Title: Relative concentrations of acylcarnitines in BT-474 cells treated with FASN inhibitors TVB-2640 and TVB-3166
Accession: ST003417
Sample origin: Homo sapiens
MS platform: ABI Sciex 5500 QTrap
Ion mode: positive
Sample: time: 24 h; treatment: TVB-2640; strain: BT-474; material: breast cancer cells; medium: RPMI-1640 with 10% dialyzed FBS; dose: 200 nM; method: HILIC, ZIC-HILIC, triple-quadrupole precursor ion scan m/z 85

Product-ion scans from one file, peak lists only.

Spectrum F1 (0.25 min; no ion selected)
TOP: 253.4 | HIGH: 242.2; 255.4; 280.1 | MID: 186.1; 194.0; 198.8; 211.2; 215.0; 217.2

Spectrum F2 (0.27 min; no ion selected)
TOP: 285.2; 289.4; 336.3 | HIGH: 189.0; 196.2; 201.0; 201.3; 211.0; 212.6; 213.2

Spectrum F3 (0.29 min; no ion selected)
TOP: 186.3; 264.3 | HIGH: 209.5; 216.9; 245.6; 280.5; 282.9; 338.1; 338.6; 419.0

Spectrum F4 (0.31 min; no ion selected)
TOP: 228.2; 244.3; 248.3; 275.6; 377.6; 425.7 | HIGH: 191.0; 193.2; 218.6; 224.0

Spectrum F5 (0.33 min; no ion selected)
TOP: 202.2; 239.4; 338.1; 338.5 | HIGH: 201.7; 210.1; 217.2; 218.1; 227.4; 235.2

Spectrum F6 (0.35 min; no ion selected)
TOP: 207.8; 208.1; 210.9; 211.3; 248.1; 278.3; 291.0; 295.1; 338.3; 419.1

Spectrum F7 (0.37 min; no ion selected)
TOP: 198.3; 202.3; 251.3; 260.0; 289.5; 315.9; 338.0; 338.6; 349.9; 407.4

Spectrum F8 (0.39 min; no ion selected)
TOP: 338.4 | HIGH: 196.2; 281.1 | MID: 187.8; 199.1; 200.2; 211.3; 263.1; 304.0; 330.5

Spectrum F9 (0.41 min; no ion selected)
TOP: 208.1; 258.2; 424.3 | HIGH: 196.7; 196.9; 200.2; 211.0; 211.2; 212.8; 219.5

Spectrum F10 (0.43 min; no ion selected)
TOP: 193.3; 195.1; 280.5; 339.4; 377.2; 400.3 | HIGH: 199.9; 201.8; 216.1; 226.3

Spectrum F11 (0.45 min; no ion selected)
TOP: 202.0; 336.5 | HIGH: 187.0; 199.9; 240.1; 240.5; 289.7; 297.2; 419.0; 419.6

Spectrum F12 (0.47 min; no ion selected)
TOP: 201.4; 202.3; 213.2; 215.5; 216.1; 216.3; 225.3; 291.4; 419.4; 419.6
